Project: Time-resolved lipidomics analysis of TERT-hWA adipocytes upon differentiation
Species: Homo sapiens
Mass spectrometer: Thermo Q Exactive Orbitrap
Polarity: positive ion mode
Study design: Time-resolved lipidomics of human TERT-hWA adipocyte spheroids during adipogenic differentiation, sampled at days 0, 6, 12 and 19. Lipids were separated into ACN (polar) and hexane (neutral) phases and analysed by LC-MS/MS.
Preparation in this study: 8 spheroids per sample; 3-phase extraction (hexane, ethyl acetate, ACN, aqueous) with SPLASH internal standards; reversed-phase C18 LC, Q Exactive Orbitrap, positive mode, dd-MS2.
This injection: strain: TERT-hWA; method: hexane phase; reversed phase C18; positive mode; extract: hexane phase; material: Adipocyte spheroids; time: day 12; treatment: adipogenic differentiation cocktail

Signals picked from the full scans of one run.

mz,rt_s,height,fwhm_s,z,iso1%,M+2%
447.8308,17,9.3e3,16,-,-,-
488.7969,22,1.0e4,24,-,-,-
305.8982,25,1.2e4,22,-,-,-
302.8193,28,9.5e3,24,-,-,-
654.3325,30,1.0e4,14,-,-,-
306.9619,30,9.3e3,24,-,-,-
352.8372,36,1.1e4,16,-,-,-
634.8021,36,9.9e3,32,-,-,-
262.9982,36,9.7e3,22,-,-,-
310.1552,47,4.0e5,8,-,-,-
460.2758,47,3.5e5,8,-,-,-
608.3860,47,3.1e5,8,-,-,-
416.2665,47,1.8e5,11,-,-,-
488.8730,47,1.6e5,16,-,-,-
383.2042,47,1.3e5,21,-,-,-
251.1649,47,1.1e5,24,-,-,-
556.8609,47,1.0e5,16,-,-,-
412.8537,47,7.6e4,13,-,-,-
425.2150,47,6.7e4,16,-,-,-
400.2544,49,4.2e5,8,-,-,-
430.2652,49,3.4e5,11,-,-,-
490.3223,49,3.3e5,11,-,-,-
310.2045,49,3.1e5,11,-,-,-
270.9778,49,2.9e5,8,-,-,-
266.1599,49,2.7e5,13,-,-,-
296.1895,49,2.5e5,13,-,-,-
298.2036,49,2.1e5,8,-,-,-
282.2082,49,2.1e5,13,-,-,-
460.3117,49,1.9e5,13,-,-,-
259.1519,49,1.5e5,11,-,-,-
498.9017,49,1.4e5,19,-,-,-
257.2224,49,1.3e5,11,-,-,-
504.3381,49,1.0e5,11,-,-,-
457.2777,49,8.7e4,13,-,-,-
400.2344,49,8.5e4,13,-,-,-
336.2380,49,7.8e4,21,-,-,-
398.2548,49,4.3e4,13,-,-,-
251.1270,49,4.3e4,27,-,-,-
309.2272,52,4.1e5,13,-,-,-
264.1807,52,3.9e5,8,-,-,-
